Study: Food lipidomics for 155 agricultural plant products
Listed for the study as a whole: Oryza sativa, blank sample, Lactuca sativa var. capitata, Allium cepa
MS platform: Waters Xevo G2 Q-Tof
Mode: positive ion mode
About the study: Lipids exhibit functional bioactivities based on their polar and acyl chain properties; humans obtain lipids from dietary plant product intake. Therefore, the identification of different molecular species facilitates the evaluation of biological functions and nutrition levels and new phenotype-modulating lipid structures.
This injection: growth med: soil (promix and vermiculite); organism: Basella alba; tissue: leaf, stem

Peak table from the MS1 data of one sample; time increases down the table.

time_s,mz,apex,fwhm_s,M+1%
25,198.094,3.9e2,3,-
25,251.160,3.4e2,2,-
25,181.121,9.5e2,4,-
25,180.099,5.4e2,3,-
26,149.025,5.3e2,2,-
26,221.153,5.2e2,2,-
26,226.182,4.7e2,5,-
26,155.975,4.3e2,2,-
26,237.140,3.6e2,3,-
26,193.134,5.3e2,2,-
26,239.161,3.7e2,2,-
27,188.958,7.2e2,7,-
27,181.124,1.5e3,7,18
27,291.195,1.4e3,4,-
27,562.363,4.2e2,2,-
27,199.180,1.2e3,6,-
27,206.070,4.2e2,2,-
27,144.981,3.9e2,3,-
27,562.352,3.4e2,1,-
28,268.193,6.6e2,3,-
28,335.193,3.2e2,3,-
28,228.196,6.7e2,7,-
28,170.133,5.0e2,2,-
28,169.123,3.3e2,2,-
28,149.023,3.4e2,1,-
28,214.093,5.4e2,2,-
29,657.344,4.0e2,2,-
29,255.162,3.3e2,2,-
29,221.150,3.2e2,2,-
29,207.133,5.2e2,3,-
30,331.238,4.2e2,2,-
30,195.138,3.4e2,1,-
30,284.162,3.3e2,3,-
30,281.177,4.7e2,2,-
30,255.158,5.5e2,2,-
30,433.098,3.4e2,2,-
31,283.157,9.2e2,2,-
31,790.448,3.2e2,2,-
31,146.982,3.2e2,4,-
31,188.959,6.4e2,7,-
